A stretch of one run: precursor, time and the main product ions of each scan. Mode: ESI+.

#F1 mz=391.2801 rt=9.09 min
113.1243 : 29
148.9360 : 89
166.9249 : 17
261.0339 : 26
279.0920 : 100
335.0641 : 5
373.2744 : 7

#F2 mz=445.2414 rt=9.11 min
153.1176 : 9
297.9022 : 11
313.2674 : 11
323.9182 : 9
360.0113 : 14
361.1142 : 17
373.2687 : 16
383.9250 : 13
384.8669 : 26
399.3506 : 14
403.0317 : 17
409.4633 : 13
410.2350 : 9
427.1432 : 100
428.3252 : 26
429.1576 : 97
429.9886 : 30
434.2260 : 10

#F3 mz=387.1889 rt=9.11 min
101.0586 : 2
175.0131 : 17
231.0749 : 9
275.0644 : 11
331.1263 : 100
387.1880 : 8

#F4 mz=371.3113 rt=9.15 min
101.0585 : 25
105.0321 : 8
111.0426 : 38
116.9664 : 47
120.9807 : 3
128.9512 : 3
129.0530 : 28
134.9773 : 3
138.9906 : 6
195.0333 : 100
205.0984 : 4
266.9968 : 3
268.2601 : 28
268.9466 : 7
281.0501 : 3
285.0055 : 18
329.0771 : 3
361.9573 : 4

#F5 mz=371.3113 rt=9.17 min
111.0870 : 2
129.0650 : 26
146.9562 : 20
241.0809 : 28
251.1351 : 3
259.0785 : 100
268.2991 : 16
311.2389 : 4
329.0575 : 5
335.0677 : 2
353.1636 : 10
354.3168 : 9
355.0221 : 68

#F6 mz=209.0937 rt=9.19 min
80.9734 : 2
111.1118 : 2
121.0605 : 7
123.0986 : 3
127.1259 : 3
130.9410 : 6
137.1209 : 5
149.1866 : 12
153.1763 : 3
163.1334 : 14
165.1085 : 4
167.9857 : 5
173.1795 : 9
181.0970 : 12
191.1617 : 100
192.0380 : 5

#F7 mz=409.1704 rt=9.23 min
199.1008 : 8
239.1473 : 9
265.1887 : 6
310.1507 : 6
311.2604 : 8
321.1558 : 6
323.8674 : 7
333.0260 : 8
335.0822 : 9
347.0091 : 6
349.0264 : 37
351.1247 : 16
363.2368 : 10
364.4289 : 14
374.3074 : 10
389.6554 : 9
391.2097 : 100
392.2094 : 13

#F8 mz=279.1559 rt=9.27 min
121.0769 : 4
135.1592 : 5
149.1137 : 15
167.0400 : 16
169.1722 : 5
177.1040 : 4
179.2241 : 7
181.1187 : 3
205.0751 : 100
219.2158 : 4
221.1794 : 3
222.2593 : 3
223.1376 : 6
235.1071 : 7
243.2582 : 10
247.1400 : 5
251.0303 : 3
261.1960 : 76

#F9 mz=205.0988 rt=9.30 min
119.0798 : 17
135.0497 : 57
145.0907 : 12
148.0907 : 19
149.0508 : 49
161.0964 : 11
163.0971 : 13
187.1752 : 100
188.1626 : 34
200.0870 : 12

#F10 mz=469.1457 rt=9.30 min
104.1055 : 10
106.8835 : 2
108.0003 : 2
128.9511 : 2
179.9256 : 2
184.0708 : 23
185.0746 : 3
205.0924 : 2
219.2295 : 2
283.0207 : 2
305.0203 : 2
337.0181 : 3
469.1449 : 100

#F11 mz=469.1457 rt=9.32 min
104.0955 : 7
184.1419 : 24
248.9682 : 7
279.1907 : 10
328.6594 : 6
359.0169 : 7
375.2006 : 8
383.3569 : 6
388.9285 : 5
409.0674 : 27
411.2808 : 7
420.2519 : 5
425.3755 : 20
434.2146 : 8
450.4172 : 40
451.2805 : 100
452.2645 : 24
460.4082 : 8

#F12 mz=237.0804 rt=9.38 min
116.9666 : 88
134.9769 : 11
152.9872 : 3
191.0828 : 3
195.0335 : 100
195.0731 : 2
209.0933 : 3
227.9222 : 3

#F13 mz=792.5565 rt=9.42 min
347.1111 : 5
385.3904 : 4
401.9006 : 3
582.2556 : 5
605.7345 : 23
606.6659 : 16
607.6117 : 100
608.5076 : 5
694.6381 : 13
696.5134 : 4
705.6816 : 16
718.5032 : 4
744.5579 : 4
748.7175 : 3
749.4150 : 3
751.3184 : 4
774.4695 : 33
775.5255 : 20

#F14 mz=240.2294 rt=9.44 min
105.0252 : 23
109.1368 : 8
112.0342 : 10
152.1057 : 27
155.0652 : 16
156.1219 : 6
158.1056 : 18
166.1342 : 14
180.0300 : 30
181.0708 : 46
183.2085 : 9
185.0804 : 14
194.1096 : 12
195.1196 : 46
198.0744 : 15
198.9185 : 36
199.9292 : 8
223.1570 : 100

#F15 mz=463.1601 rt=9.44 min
147.1149 : 7
177.0287 : 5
179.0442 : 9
229.0962 : 3
239.0433 : 4
275.0044 : 48
351.0347 : 46
407.0969 : 100
463.1578 : 23

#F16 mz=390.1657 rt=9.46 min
95.1078 : 3
105.0322 : 3
126.0189 : 3
128.9516 : 4
129.8842 : 3
149.0235 : 3
149.0338 : 6
159.0065 : 2
161.0339 : 17
164.9197 : 5
205.0979 : 4
229.1900 : 2
239.0436 : 7
283.1053 : 3
297.1207 : 3
333.1312 : 17
334.1349 : 47
335.0399 : 100

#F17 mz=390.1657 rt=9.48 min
297.3044 : 2
304.8785 : 2
325.3133 : 16
329.2557 : 5
332.2510 : 3
333.2185 : 8
334.1127 : 31
335.1051 : 3
359.8103 : 3
372.1780 : 100
373.1316 : 40

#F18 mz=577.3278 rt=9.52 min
184.9860 : 6
415.3072 : 100
416.2964 : 28
493.0643 : 2
519.2374 : 11
559.2225 : 7
560.3228 : 6
569.3113 : 3

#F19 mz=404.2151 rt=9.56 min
221.1682 : 10
274.1092 : 8
283.2229 : 6
287.9064 : 6
319.0990 : 8
341.2365 : 11
342.2116 : 8
343.1472 : 9
344.2857 : 13
348.0479 : 9
359.2134 : 7
369.3189 : 11
371.3728 : 10
372.2614 : 15
374.2094 : 30
386.0436 : 75
387.1213 : 100
396.3979 : 9

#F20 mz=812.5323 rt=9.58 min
207.9298 : 83
356.3675 : 3
476.2864 : 3
528.3133 : 7
548.2688 : 6
589.2696 : 3
605.5527 : 79
626.5273 : 2
627.6490 : 88
645.6744 : 7
714.7872 : 33
725.6348 : 100
726.6080 : 5
756.0732 : 3
776.1298 : 5
777.4862 : 4
794.3148 : 10
795.6327 : 4

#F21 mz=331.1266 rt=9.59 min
98.9830 : 3
101.0586 : 6
175.0130 : 100
227.0435 : 7
231.0748 : 12
275.0642 : 12
331.1261 : 24

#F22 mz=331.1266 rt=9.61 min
83.1163 : 3
101.0357 : 4
174.9962 : 44
180.9870 : 9
203.0695 : 5
211.2129 : 5
215.0372 : 3
227.1382 : 9
231.0697 : 35
253.0059 : 21
254.9774 : 15
267.2171 : 5
271.1265 : 4
275.0527 : 100
285.2505 : 6
286.1409 : 5
313.2108 : 36
314.1804 : 9

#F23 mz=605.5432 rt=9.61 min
93.0686 : 5
95.0844 : 40
97.1000 : 24
107.0841 : 4
109.0998 : 28
111.1154 : 12
121.0996 : 18
123.1152 : 16
135.1150 : 16
137.1306 : 6
149.1303 : 14
151.1461 : 5
165.1614 : 5
247.2386 : 8
249.2522 : 3
265.2494 : 20
267.2656 : 7
605.5419 : 100

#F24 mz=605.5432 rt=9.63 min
265.2296 : 43
267.2132 : 23
417.3001 : 20
459.3020 : 26
477.0896 : 14
494.3795 : 15
531.4957 : 15
543.1598 : 40
545.0811 : 30
545.7811 : 13
547.3045 : 80
549.3405 : 27
561.1898 : 20
569.4016 : 23
570.3343 : 22
587.4208 : 100
588.3111 : 29
596.7694 : 22

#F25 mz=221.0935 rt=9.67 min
95.0239 : 3
106.0316 : 4
123.0170 : 2
136.1105 : 3
138.1360 : 3
143.1100 : 32
151.0878 : 6
159.0814 : 3
165.0783 : 18
167.1622 : 7
179.1421 : 18
180.1720 : 22
193.1849 : 27
194.1324 : 8
203.1418 : 100

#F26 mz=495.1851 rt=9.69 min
127.0140 : 8
175.0130 : 3
179.0445 : 12
181.0235 : 29
195.0388 : 9
209.0546 : 7
211.0701 : 9
227.0436 : 5
257.0541 : 3
283.1058 : 17
313.1158 : 54
329.1105 : 11
369.1775 : 94
383.0604 : 6
410.1736 : 3
439.1223 : 100
479.0362 : 9
495.1834 : 76

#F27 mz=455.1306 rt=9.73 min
199.2418 : 10
217.2766 : 16
285.3181 : 15
321.2706 : 13
325.2469 : 22
335.2366 : 11
375.2336 : 47
377.2465 : 17
382.8233 : 14
394.9841 : 52
397.2143 : 19
399.1365 : 34
407.1118 : 13
412.2741 : 11
412.9583 : 13
436.5186 : 23
437.3622 : 100
446.7279 : 76

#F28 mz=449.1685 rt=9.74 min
260.9896 : 4
336.0433 : 2
337.0212 : 6
391.1006 : 3
392.1048 : 29
393.1086 : 100
449.1711 : 45

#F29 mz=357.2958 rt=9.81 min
113.1229 : 9
114.9581 : 39
133.0207 : 19
149.1187 : 4
221.1893 : 5
227.0553 : 15
235.0870 : 9
237.1431 : 7
245.1154 : 100
268.9502 : 4
275.1549 : 6
297.2623 : 7
301.2114 : 6
311.3058 : 8
321.2360 : 3
322.2682 : 4
339.1815 : 69
340.7036 : 24

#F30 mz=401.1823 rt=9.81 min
95.0847 : 32
110.0759 : 27
117.1245 : 21
121.1023 : 27
201.1078 : 31
277.0306 : 26
305.9950 : 26
361.9582 : 100
365.3129 : 37
367.1136 : 25
373.3414 : 27
383.3246 : 78

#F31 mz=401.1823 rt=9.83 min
255.2013 : 19
256.1819 : 25
257.2788 : 14
265.0323 : 24
275.2397 : 10
295.2912 : 11
300.2332 : 11
311.2095 : 15
329.1875 : 10
341.0435 : 32
345.1140 : 16
356.2848 : 14
357.3154 : 14
359.8744 : 12
365.3709 : 45
383.2095 : 100
384.1813 : 35
392.8658 : 23

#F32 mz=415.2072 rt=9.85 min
119.0310 : 100
126.9967 : 8
133.0010 : 5
227.0407 : 3
247.0770 : 3
277.1273 : 9
279.1020 : 6
295.0329 : 49
326.9386 : 5
329.7840 : 4
354.0903 : 6
354.9421 : 2
355.8796 : 3
357.1944 : 2
379.1874 : 3
397.1790 : 22
398.2574 : 9
406.2950 : 8

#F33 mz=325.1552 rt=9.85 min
91.0531 : 4
105.0323 : 100
105.0684 : 6
193.0983 : 2
205.0983 : 34
219.1136 : 4
221.0929 : 10
233.1610 : 2
265.9852 : 3
325.1503 : 5

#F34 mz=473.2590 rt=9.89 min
270.0008 : 14
274.1055 : 15
329.1236 : 15
383.2760 : 20
388.0841 : 19
391.2796 : 26
397.1822 : 26
413.0684 : 17
415.2683 : 47
429.1762 : 21
431.2620 : 19
437.1609 : 17
438.1102 : 17
454.5126 : 15
455.3532 : 100
456.2591 : 42
459.1130 : 26
465.2513 : 20

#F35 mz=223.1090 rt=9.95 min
105.1202 : 7
107.0904 : 6
109.1095 : 6
125.1035 : 4
145.0486 : 34
147.1604 : 4
153.0354 : 4
163.1536 : 7
167.1916 : 10
177.0559 : 30
179.1368 : 14
182.1136 : 4
187.1788 : 10
191.1103 : 4
195.0993 : 9
205.1828 : 100
205.9468 : 3
207.1120 : 17

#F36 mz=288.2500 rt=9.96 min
106.0850 : 100
177.0652 : 4
178.0684 : 14
227.1973 : 38
270.2392 : 5
288.2495 : 30

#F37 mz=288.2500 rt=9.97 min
88.0743 : 26
138.1069 : 3
159.1828 : 3
227.1602 : 100
228.1381 : 6
242.1886 : 5
244.1006 : 4
245.2437 : 7
245.9825 : 3
247.0117 : 3
252.2903 : 3
253.2042 : 4
270.2289 : 29
271.2379 : 23
277.0284 : 2
279.0379 : 4

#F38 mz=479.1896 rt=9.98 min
111.0192 : 2
161.0339 : 5
163.0498 : 16
179.0445 : 17
181.0237 : 6
193.0598 : 27
245.0907 : 2
273.0253 : 2
283.1051 : 3
313.1159 : 9
367.0656 : 5
369.1777 : 25
395.0862 : 3
423.1276 : 75
447.1630 : 4
479.1895 : 100

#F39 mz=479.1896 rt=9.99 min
367.0641 : 7
369.2712 : 8
419.2918 : 2
420.7916 : 2
421.8521 : 4
423.1522 : 100
424.2314 : 3
447.1713 : 11
460.5634 : 6
461.3452 : 10
462.2336 : 7

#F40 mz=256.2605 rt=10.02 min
151.0420 : 17
151.9643 : 9
154.1325 : 9
157.1295 : 10
158.9831 : 13
171.0155 : 6
172.1669 : 11
197.0068 : 15
198.1895 : 7
200.2376 : 8
201.2027 : 7
211.2183 : 8
214.1140 : 11
215.1233 : 20
220.0973 : 17
221.2088 : 37
238.2420 : 100
239.1602 : 98

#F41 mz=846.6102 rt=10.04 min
475.2948 : 4
477.4398 : 3
562.3518 : 5
564.3430 : 18
639.6813 : 6
661.7087 : 100
679.7594 : 5
716.4807 : 3
745.5189 : 4
759.6442 : 16
783.2352 : 3
788.4127 : 5
802.9823 : 2
810.1842 : 3
828.3651 : 11
829.2543 : 10
830.2074 : 3
837.0294 : 3

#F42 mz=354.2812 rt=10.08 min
103.0329 : 100
175.0149 : 100
266.9492 : 2
309.7748 : 2
336.1052 : 10
337.1926 : 60

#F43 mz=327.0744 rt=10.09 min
104.9696 : 100
129.1354 : 8
174.9805 : 3
204.9955 : 34
207.0714 : 74
221.1309 : 5
223.0729 : 3
248.9847 : 13
250.9686 : 31
253.2309 : 5
267.0446 : 5
309.1067 : 24
310.1586 : 4

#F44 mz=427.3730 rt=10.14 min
101.0586 : 63
111.0427 : 100
129.0530 : 57
136.0604 : 4
140.1719 : 2
147.0627 : 4
210.1461 : 3
236.9774 : 2
257.0598 : 2
318.8501 : 3
374.3026 : 2
395.9297 : 3
403.1670 : 2
409.2232 : 10

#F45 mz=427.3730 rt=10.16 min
110.9372 : 4
128.9326 : 12
269.1346 : 100
287.1261 : 21
367.1618 : 4
409.2967 : 7
410.2722 : 5

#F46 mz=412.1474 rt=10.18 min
293.1507 : 2
326.9782 : 6
351.1387 : 100
352.2717 : 3
354.1372 : 4
367.3331 : 5
369.0968 : 3
370.2226 : 7
376.3806 : 2
384.9770 : 3
394.1168 : 37
395.2748 : 56
403.4452 : 7

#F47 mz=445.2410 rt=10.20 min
195.1775 : 5
233.2325 : 5
262.1653 : 16
277.0302 : 9
297.2005 : 4
341.0880 : 6
343.0974 : 12
351.0197 : 10
381.6609 : 6
383.9878 : 26
385.0626 : 7
405.4214 : 5
409.2075 : 8
415.2202 : 14
426.2090 : 13
427.1900 : 43
429.1218 : 100
445.2403 : 23

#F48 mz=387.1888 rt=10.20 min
175.0130 : 13
231.0749 : 8
275.0643 : 9
331.1262 : 100
387.1880 : 10

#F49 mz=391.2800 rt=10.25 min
113.1233 : 35
114.1496 : 17
148.9714 : 75
149.9474 : 24
167.0148 : 21
168.1372 : 7
248.2944 : 3
261.2377 : 11
262.1494 : 13
279.0721 : 47
280.1409 : 100
329.2022 : 4
334.0227 : 7
337.0323 : 38
348.1919 : 7
356.2546 : 6
374.1811 : 27
375.2465 : 22

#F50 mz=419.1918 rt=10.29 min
71.0715 : 4
127.0390 : 49
149.0350 : 20
167.1295 : 3
265.1755 : 3
275.2085 : 100
289.0463 : 3
293.1816 : 50
345.1219 : 3
357.8883 : 3
359.1384 : 3
361.0182 : 5
377.1462 : 3
384.0772 : 3
388.2322 : 3
391.9488 : 4
401.3429 : 25
402.3777 : 8

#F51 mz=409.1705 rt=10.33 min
240.3004 : 4
245.1843 : 7
283.1919 : 4
289.1778 : 5
324.7653 : 5
335.3697 : 6
349.0550 : 26
351.2107 : 3
353.1519 : 3
356.3906 : 4
363.2234 : 11
365.0830 : 7
373.2479 : 13
374.3144 : 19
376.9866 : 11
390.4347 : 15
391.2898 : 79
392.2664 : 100

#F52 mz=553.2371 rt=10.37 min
222.8965 : 13
372.2083 : 19
419.0364 : 14
445.3948 : 16
446.1547 : 11
451.1722 : 11
467.7588 : 22
493.2472 : 18
495.2320 : 100
508.9508 : 16
510.3626 : 9
517.0739 : 10
525.8797 : 14
534.7787 : 51
535.3967 : 96
536.2637 : 39
542.0546 : 12
545.2200 : 12

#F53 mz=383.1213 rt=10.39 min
246.9920 : 100
261.1112 : 42
263.1169 : 2
322.7259 : 3
323.3329 : 2
327.0725 : 2
337.2716 : 3
338.8423 : 3
365.2764 : 16
366.2505 : 3

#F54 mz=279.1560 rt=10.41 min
123.1316 : 8
141.1148 : 4
149.0328 : 22
166.9760 : 16
173.1483 : 6
183.1918 : 4
193.2199 : 5
195.1666 : 5
205.0430 : 100
209.2627 : 4
219.2445 : 4
223.1426 : 20
233.2094 : 4
235.2345 : 9
243.2242 : 32
247.2059 : 3
261.2027 : 84
262.2441 : 4

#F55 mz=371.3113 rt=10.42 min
101.0584 : 12
105.0322 : 40
111.0427 : 30
116.9664 : 20
129.0529 : 27
138.9909 : 4
147.0632 : 5
191.0827 : 15
195.0333 : 100
205.0983 : 16
233.0930 : 10
268.2599 : 28
268.9462 : 7
285.0055 : 17
310.9923 : 6
315.1315 : 10
355.0648 : 12
361.9597 : 4

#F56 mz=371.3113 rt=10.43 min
111.0419 : 3
128.9959 : 19
146.9967 : 22
233.0634 : 3
241.1378 : 28
249.1409 : 10
251.1501 : 6
259.1501 : 100
268.3357 : 16
311.0617 : 5
314.2196 : 4
315.1889 : 24
329.0706 : 7
353.1600 : 22
354.1379 : 4
355.0608 : 57

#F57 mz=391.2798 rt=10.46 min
71.0716 : 8
113.0335 : 27
148.9507 : 79
166.8979 : 20
261.0298 : 28
279.0524 : 100
373.1501 : 10
374.0104 : 3

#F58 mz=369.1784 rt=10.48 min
175.0131 : 6
227.0434 : 4
257.0538 : 19
313.1158 : 100
327.0736 : 15
369.1760 : 4

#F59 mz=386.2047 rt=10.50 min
103.0739 : 14
105.0322 : 100
116.0184 : 6
134.0843 : 5
136.9702 : 7
164.0945 : 6
245.8878 : 6
297.2393 : 16
318.1658 : 6

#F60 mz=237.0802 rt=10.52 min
105.0322 : 3
116.9666 : 100
134.9768 : 11
152.9871 : 3
195.0334 : 61
227.9221 : 2

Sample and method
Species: Homo sapiens
MS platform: LTQ Orbitrap Velos
Treatment: mock infection
Time: 48 h
Material: cultured lung cells, lipid extract
Extract: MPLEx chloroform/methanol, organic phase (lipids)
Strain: Calu-3
Method: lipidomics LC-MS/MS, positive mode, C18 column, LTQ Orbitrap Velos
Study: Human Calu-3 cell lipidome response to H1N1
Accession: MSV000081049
